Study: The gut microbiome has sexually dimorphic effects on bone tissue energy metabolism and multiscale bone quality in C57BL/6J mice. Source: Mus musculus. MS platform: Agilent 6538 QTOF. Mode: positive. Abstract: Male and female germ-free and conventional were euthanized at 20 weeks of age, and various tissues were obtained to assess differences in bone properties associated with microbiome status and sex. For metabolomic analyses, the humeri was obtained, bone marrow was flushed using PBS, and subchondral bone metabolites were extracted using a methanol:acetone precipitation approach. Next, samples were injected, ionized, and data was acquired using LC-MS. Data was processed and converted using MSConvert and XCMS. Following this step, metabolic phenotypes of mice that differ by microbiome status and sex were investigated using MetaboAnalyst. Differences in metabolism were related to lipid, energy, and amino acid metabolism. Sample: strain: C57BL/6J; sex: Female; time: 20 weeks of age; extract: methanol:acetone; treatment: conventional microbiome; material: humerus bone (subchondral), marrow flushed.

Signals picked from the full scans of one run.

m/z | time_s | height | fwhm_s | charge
244.915 | 857 | 2.0e3 | 59 | -
204.889 | 857 | 2.0e3 | 12 | -
181.981 | 857 | 1.7e3 | 19 | -
190.846 | 857 | 1.5e3 | 12 | -
134.093 | 857 | 1.4e3 | 19 | -
193.928 | 858 | 3.0e3 | 26 | -
310.794 | 858 | 2.3e3 | 26 | -
226.901 | 858 | 2.1e3 | 11 | -
318.871 | 858 | 1.8e3 | 22 | -
120.078 | 858 | 1.3e3 | 12 | -
105.940 | 860 | 2.7e3 | 15 | -
195.963 | 860 | 1.9e3 | 45 | -
137.102 | 861 | 2.5e3 | 18 | -
288.865 | 861 | 1.8e3 | 69 | -
220.927 | 863 | 2.2e3 | 48 | -
180.894 | 863 | 1.8e3 | 15 | -
120.949 | 863 | 1.5e3 | 8 | -
176.889 | 863 | 1.3e3 | 27 | -
102.951 | 865 | 2.4e3 | 26 | -
108.080 | 865 | 2.0e3 | 15 | -
126.124 | 867 | 2.3e3 | 48 | -
1221.975 | 867 | 1.9e3 | 173 | -
283.874 | 867 | 1.7e3 | 27 | -
198.905 | 867 | 1.3e3 | 12 | -
106.047 | 867 | 1.2e3 | 18 | -
134.940 | 869 | 2.6e3 | 52 | -
285.271 | 869 | 2.3e3 | 38 | -
100.953 | 871 | 5.5e3 | 56 | -
217.097 | 871 | 4.2e3 | 20 | -
137.958 | 871 | 2.0e3 | 22 | -
110.941 | 871 | 1.7e3 | 14 | -
370.831 | 871 | 1.6e3 | 19 | -
194.879 | 872 | 3.1e3 | 101 | -
123.054 | 872 | 1.9e3 | 11 | -
204.914 | 873 | 1.4e3 | 19 | -
1521.956 | 873 | 1.0e3 | 7 | -
214.854 | 875 | 3.8e3 | 14 | -
107.006 | 875 | 1.8e3 | 41 | -
244.910 | 876 | 3.2e3 | 26 | -
158.976 | 876 | 1.8e3 | 33 | -
310.800 | 877 | 1.8e3 | 31 | -
197.910 | 877 | 1.5e3 | 25 | -
184.878 | 879 | 2.9e3 | 16 | -
370.824 | 879 | 2.8e3 | 22 | -
184.883 | 880 | 3.0e3 | 37 | -
204.884 | 880 | 1.9e3 | 40 | -
214.136 | 880 | 1.6e3 | 10 | -
194.903 | 880 | 1.3e3 | 10 | -
217.103 | 882 | 4.2e3 | 14 | -
215.119 | 882 | 1.9e3 | 60 | -
130.155 | 882 | 1.6e3 | 25 | -
318.865 | 882 | 1.5e3 | 8 | -
198.909 | 882 | 1.4e3 | 11 | -
138.101 | 883 | 7.1e3 | 25 | -
193.923 | 883 | 3.0e3 | 37 | -
200.896 | 883 | 2.7e3 | 95 | -
102.007 | 883 | 1.2e3 | 37 | -
134.093 | 883 | 1.2e3 | 14 | -
335.847 | 884 | 1.8e3 | 19 | -
120.949 | 884 | 1.7e3 | 10 | -
102.127 | 887 | 2.0e3 | 25 | -
116.973 | 887 | 1.3e3 | 18 | -
212.140 | 887 | 1.3e3 | 22 | -
141.957 | 888 | 1.8e3 | 11 | -
294.830 | 888 | 1.8e3 | 14 | -
217.097 | 891 | 3.5e3 | 20 | -
193.991 | 891 | 2.2e3 | 75 | -
126.124 | 892 | 1.5e3 | 8 | -
256.896 | 892 | 1.5e3 | 11 | -
148.110 | 892 | 1.4e3 | 11 | -
102.951 | 895 | 2.6e3 | 15 | -
295.188 | 895 | 2.2e3 | 53 | -
195.963 | 895 | 1.9e3 | 12 | -
223.862 | 897 | 1.7e3 | 42 | -
124.012 | 897 | 1.4e3 | 26 | -
110.941 | 901 | 1.9e3 | 22 | -
304.832 | 901 | 1.8e3 | 19 | -
152.115 | 901 | 1.7e3 | 7 | -
248.893 | 901 | 1.5e3 | 15 | -
195.885 | 902 | 1.8e3 | 26 | -
123.054 | 902 | 1.7e3 | 22 | -
124.148 | 902 | 1.3e3 | 30 | -
246.900 | 903 | 2.6e3 | 59 | -
283.874 | 903 | 1.5e3 | 37 | -
244.915 | 905 | 2.7e3 | 37 | -
240.953 | 905 | 1.5e3 | 15 | -
353.263 | 906 | 1.6e3 | 18 | -
133.924 | 907 | 1.7e3 | 7 | -
234.843 | 907 | 1.4e3 | 10 | -
102.127 | 909 | 1.8e3 | 18 | -
180.894 | 910 | 1.9e3 | 25 | -
376.842 | 912 | 1.5e3 | 33 | -
110.067 | 912 | 1.3e3 | 15 | -
300.862 | 912 | 1.2e3 | 11 | -
217.103 | 913 | 3.8e3 | 12 | -
144.990 | 913 | 1.5e3 | 20 | -
139.002 | 913 | 1.4e3 | 41 | -
138.101 | 914 | 7.3e3 | 30 | -
318.871 | 914 | 1.8e3 | 38 | -
198.909 | 914 | 1.6e3 | 27 | -
